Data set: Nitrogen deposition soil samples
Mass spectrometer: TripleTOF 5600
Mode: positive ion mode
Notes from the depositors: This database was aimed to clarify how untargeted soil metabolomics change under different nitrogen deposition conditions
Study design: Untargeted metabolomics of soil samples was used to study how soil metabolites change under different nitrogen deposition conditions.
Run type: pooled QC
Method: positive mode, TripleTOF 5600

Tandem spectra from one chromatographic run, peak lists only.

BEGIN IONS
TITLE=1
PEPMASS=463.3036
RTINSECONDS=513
117.034 13
145.033 45
165.097 8
177.056 96
281.050 8
410.330 3
410.348 19
427.338 10
428.344 36
463.306 100
END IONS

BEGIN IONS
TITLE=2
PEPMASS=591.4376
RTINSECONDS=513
109.101 44
184.076 40
280.266 33
312.265 32
312.291 56
374.186 46
573.500 100
574.281 29
574.323 43
574.406 43
END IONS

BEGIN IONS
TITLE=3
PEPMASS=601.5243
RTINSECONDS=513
159.117 7
210.148 11
221.156 8
280.271 10
302.237 8
305.250 89
322.275 100
427.355 12
565.404 14
583.458 16
END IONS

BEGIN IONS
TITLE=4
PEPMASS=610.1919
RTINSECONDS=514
221.084 35
263.238 18
266.995 29
280.261 36
281.055 38
355.069 100
377.320 41
545.406 19
575.439 57
610.194 63
END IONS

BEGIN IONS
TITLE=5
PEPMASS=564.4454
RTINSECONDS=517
95.086 2
135.120 3
345.314 2
363.325 5
381.332 10
437.358 26
455.371 27
511.394 7
511.412 2
529.408 100
END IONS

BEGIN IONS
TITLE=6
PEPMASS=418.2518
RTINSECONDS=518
46.068 39
95.089 19
101.060 51
111.047 58
129.051 45
183.098 24
201.112 100
311.154 23
329.154 72
401.220 62
END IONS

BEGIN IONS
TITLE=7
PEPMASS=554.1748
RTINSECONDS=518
73.049 12
207.033 33
223.065 39
265.022 4
267.000 47
281.053 48
297.085 10
341.020 6
355.072 100
371.102 68
END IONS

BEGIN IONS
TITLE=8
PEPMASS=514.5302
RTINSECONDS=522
256.263 18
257.266 63
258.270 100
259.272 37
END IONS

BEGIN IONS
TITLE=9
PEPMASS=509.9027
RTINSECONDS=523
80.049 5
95.086 13
107.046 22
121.064 11
133.065 19
157.100 8
163.070 15
205.092 7
256.263 100
277.116 6
END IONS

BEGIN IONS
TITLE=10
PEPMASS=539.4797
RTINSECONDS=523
248.245 7
256.264 100
257.266 82
258.270 29
266.254 7
282.279 9
283.280 29
284.289 53
411.850 13
539.482 8
END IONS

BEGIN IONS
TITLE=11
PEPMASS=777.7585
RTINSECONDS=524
267.245 3
394.880 35
395.397 6
403.882 19
522.503 100
523.001 35
END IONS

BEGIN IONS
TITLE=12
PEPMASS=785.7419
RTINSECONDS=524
275.234 29
394.877 37
402.865 100
403.871 34
404.376 23
522.495 30
523.002 35
530.481 62
530.509 34
625.574 27
END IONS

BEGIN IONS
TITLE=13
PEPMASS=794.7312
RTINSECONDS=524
256.263 59
257.267 14
411.347 12
411.846 38
412.352 12
539.475 100
539.969 19
539.986 18
567.441 51
568.434 8
END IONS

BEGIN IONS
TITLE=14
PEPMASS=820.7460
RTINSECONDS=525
256.267 38
257.269 45
282.279 92
283.283 100
539.533 22
547.264 19
547.285 14
552.507 26
564.566 17
607.291 37
END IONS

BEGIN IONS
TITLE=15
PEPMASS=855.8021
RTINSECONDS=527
293.259 18
293.269 7
293.767 5
395.386 19
433.897 56
433.925 4
434.375 7
434.410 13
574.532 100
575.033 56
END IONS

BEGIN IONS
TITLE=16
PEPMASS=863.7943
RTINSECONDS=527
282.275 3
301.253 51
301.273 3
301.745 2
441.890 100
442.390 24
582.521 50
583.015 13
END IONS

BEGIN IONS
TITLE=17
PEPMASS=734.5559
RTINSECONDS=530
282.281 11
382.312 13
384.327 21
401.349 15
407.296 15
417.350 22
663.585 52
681.596 100
699.600 32
717.612 86
END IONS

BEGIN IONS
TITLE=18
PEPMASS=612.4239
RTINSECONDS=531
133.064 13
135.108 8
247.239 10
251.203 7
252.998 8
265.253 9
282.281 100
313.273 17
559.414 7
577.489 9
END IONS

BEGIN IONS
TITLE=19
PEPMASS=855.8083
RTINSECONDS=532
293.262 5
302.278 4
382.314 4
433.905 23
434.410 3
442.905 9
574.530 100
575.035 50
575.063 3
681.601 6
END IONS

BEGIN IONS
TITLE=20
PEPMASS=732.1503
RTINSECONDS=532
125.101 22
173.130 47
228.198 25
282.278 66
309.720 23
338.210 27
339.203 100
450.874 73
451.299 70
451.324 42
END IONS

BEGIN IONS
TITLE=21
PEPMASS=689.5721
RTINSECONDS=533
81.019 18
156.144 14
221.174 100
250.178 67
266.179 33
362.306 39
406.294 61
408.300 23
408.315 39
635.520 16
END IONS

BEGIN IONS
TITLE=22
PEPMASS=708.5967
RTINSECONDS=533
282.281 7
285.186 3
313.257 4
365.274 3
381.305 9
391.304 6
391.344 4
409.313 100
427.323 74
690.500 6
END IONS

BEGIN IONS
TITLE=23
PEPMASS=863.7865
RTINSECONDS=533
245.191 7
282.279 41
301.252 68
441.888 100
442.386 30
442.401 6
582.500 21
582.522 76
583.024 31
723.641 19
END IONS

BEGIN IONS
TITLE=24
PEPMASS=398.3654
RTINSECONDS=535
69.072 9
83.088 11
95.084 7
97.100 9
100.076 10
117.101 9
135.115 9
247.242 32
265.252 25
282.276 100
END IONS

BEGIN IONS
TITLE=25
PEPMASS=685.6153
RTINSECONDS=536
131.085 10
355.297 15
384.329 28
386.342 68
401.350 20
401.364 9
403.366 19
667.616 100
668.576 14
685.621 41
END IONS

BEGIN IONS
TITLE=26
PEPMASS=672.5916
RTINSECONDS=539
117.070 8
133.061 10
149.023 8
282.280 16
337.291 12
355.302 100
373.327 11
391.286 12
391.314 11
619.421 8
END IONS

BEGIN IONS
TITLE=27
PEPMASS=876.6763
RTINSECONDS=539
181.159 30
251.202 71
269.210 72
282.276 22
537.415 34
555.432 18
805.630 31
823.642 28
841.628 72
859.639 100
END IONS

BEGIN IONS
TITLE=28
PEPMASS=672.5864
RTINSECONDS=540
117.070 13
131.087 9
263.235 10
271.208 36
282.287 49
337.281 9
355.297 100
355.314 16
391.204 12
391.278 9
END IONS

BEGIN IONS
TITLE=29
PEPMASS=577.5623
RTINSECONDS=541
133.101 10
247.234 11
265.260 11
270.281 100
279.268 9
282.281 19
291.270 33
296.291 34
296.304 11
308.291 13
END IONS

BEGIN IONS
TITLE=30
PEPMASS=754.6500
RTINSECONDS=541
265.253 9
270.282 6
282.279 28
317.318 2
381.339 11
393.356 3
437.363 44
455.372 100
683.465 3
737.521 3
END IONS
